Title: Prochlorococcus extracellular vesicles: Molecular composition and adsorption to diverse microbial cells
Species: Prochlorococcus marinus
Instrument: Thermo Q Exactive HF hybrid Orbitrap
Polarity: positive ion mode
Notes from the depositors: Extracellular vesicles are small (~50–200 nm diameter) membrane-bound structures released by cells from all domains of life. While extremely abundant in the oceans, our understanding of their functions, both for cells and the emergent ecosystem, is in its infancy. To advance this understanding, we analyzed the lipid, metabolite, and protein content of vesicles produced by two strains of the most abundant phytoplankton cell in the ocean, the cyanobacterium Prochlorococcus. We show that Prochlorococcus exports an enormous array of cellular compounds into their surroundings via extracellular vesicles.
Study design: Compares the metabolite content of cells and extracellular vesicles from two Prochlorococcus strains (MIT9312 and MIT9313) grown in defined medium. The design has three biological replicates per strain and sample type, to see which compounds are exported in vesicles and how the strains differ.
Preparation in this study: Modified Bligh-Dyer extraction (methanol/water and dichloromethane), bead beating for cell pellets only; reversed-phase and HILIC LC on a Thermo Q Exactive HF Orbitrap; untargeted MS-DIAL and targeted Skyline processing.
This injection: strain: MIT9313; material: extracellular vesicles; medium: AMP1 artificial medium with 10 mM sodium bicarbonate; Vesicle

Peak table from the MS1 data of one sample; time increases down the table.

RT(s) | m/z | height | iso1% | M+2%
1376 | 152.082 | 3.3e5 | - | -
1376 | 734.818 | 2.3e5 | - | -
1376 | 348.878 | 2.0e5 | - | -
1376 | 480.822 | 2.0e5 | - | -
1376 | 372.861 | 1.7e5 | - | -
1376 | 128.904 | 1.2e5 | - | -
1377 | 414.850 | 4.7e5 | - | -
1377 | 310.887 | 4.4e5 | - | -
1377 | 350.879 | 3.1e5 | - | -
1377 | 306.889 | 2.3e5 | - | -
1377 | 454.843 | 1.7e5 | - | -
1377 | 677.776 | 1.5e5 | - | -
1377 | 319.895 | 7.7e4 | - | -
1378 | 227.970 | 5.4e5 | - | -
1378 | 163.098 | 2.3e5 | - | -
1378 | 544.798 | 2.1e5 | - | -
1378 | 840.733 | 1.6e5 | - | -
1378 | 130.969 | 1.1e5 | - | -
1378 | 646.841 | 8.6e4 | - | -
1378 | 478.858 | 8.4e4 | - | -
1379 | 796.769 | 2.5e5 | - | -
1379 | 756.754 | 1.8e5 | - | -
1380 | 782.736 | 2.8e5 | - | -
1380 | 745.808 | 2.4e5 | - | -
1381 | 628.806 | 4.4e5 | - | -
1381 | 416.851 | 4.3e5 | - | -
1381 | 858.770 | 4.1e5 | - | -
1381 | 190.954 | 1.7e5 | - | -
1381 | 250.949 | 1.5e5 | - | -
1381 | 628.780 | 1.3e5 | - | -
1381 | 400.889 | 8.8e4 | - | -
1382 | 752.806 | 5.6e5 | - | -
1382 | 672.769 | 4.9e5 | - | -
1382 | 774.788 | 4.9e5 | - | -
1382 | 546.794 | 2.7e5 | - | -
1382 | 776.808 | 2.1e5 | - | -
1382 | 687.756 | 8.1e4 | - | -
1383 | 836.789 | 5.2e5 | - | -
1383 | 818.800 | 3.5e5 | - | -
1383 | 400.870 | 2.3e5 | - | -
1383 | 586.786 | 2.2e5 | - | -
1383 | 224.014 | 2.0e5 | - | -
1383 | 623.780 | 1.7e5 | - | -
1383 | 818.753 | 1.5e5 | - | -
1383 | 337.945 | 1.0e5 | - | -
1384 | 716.733 | 4.1e5 | - | -
1384 | 787.799 | 3.3e5 | - | -
1384 | 122.547 | 3.1e5 | - | -
1384 | 712.787 | 2.6e5 | - | -
1384 | 504.805 | 2.3e5 | - | -
1384 | 652.758 | 2.2e5 | - | -
1384 | 634.772 | 1.8e5 | - | -
1384 | 703.819 | 1.1e5 | - | -
1384 | 466.843 | 3.4e5 | - | -
1384 | 829.789 | 3.0e5 | - | -
1384 | 566.805 | 2.8e5 | - | -
1384 | 860.790 | 2.6e5 | - | -
1384 | 571.811 | 2.2e5 | - | -
1384 | 873.756 | 2.1e5 | - | -
1384 | 750.303 | 1.9e5 | - | -
1385 | 610.803 | 3.5e5 | - | -
1386 | 438.833 | 3.3e5 | - | -
1386 | 532.813 | 3.0e5 | - | -
1386 | 734.769 | 2.9e5 | - | -
1386 | 292.876 | 2.6e5 | - | -
1386 | 650.761 | 2.3e5 | - | -
1387 | 866.722 | 4.7e5 | - | -
1387 | 886.802 | 2.6e5 | - | -
1387 | 675.340 | 2.4e5 | - | -
1387 | 292.921 | 1.8e5 | - | -
1387 | 880.751 | 1.1e5 | - | -
1388 | 840.780 | 2.1e5 | - | -
1388 | 94.066 | 1.2e5 | - | -
1389 | 276.940 | 3.3e5 | - | -
1389 | 581.838 | 1.2e5 | - | -
1390 | 213.939 | 2.2e5 | - | -
1392 | 140.068 | 2.7e5 | - | -
1392 | 697.321 | 2.2e5 | - | -
1393 | 280.923 | 4.8e5 | - | -
1393 | 234.077 | 4.1e5 | - | -
1393 | 822.698 | 1.7e5 | - | -
1393 | 677.780 | 1.2e5 | - | -
1393 | 119.082 | 5.4e5 | - | -
1393 | 382.890 | 4.5e5 | - | -
1393 | 832.814 | 3.4e5 | - | -
1393 | 132.003 | 2.0e5 | - | -
1393 | 668.294 | 2.0e5 | - | -
1393 | 818.223 | 1.0e5 | - | -
1394 | 694.752 | 4.8e5 | - | -
1394 | 838.229 | 4.3e5 | - | -
1394 | 568.843 | 1.4e5 | - | -
1394 | 858.240 | 1.2e5 | - | -
1395 | 129.332 | 3.9e5 | - | -
1395 | 448.888 | 3.7e5 | - | -
1395 | 784.816 | 2.6e5 | - | -
1395 | 212.033 | 2.6e5 | - | -
1395 | 744.761 | 2.6e5 | - | -
1395 | 814.776 | 1.3e5 | - | -
1395 | 774.258 | 1.2e5 | - | -
1395 | 666.321 | 1.1e5 | - | -
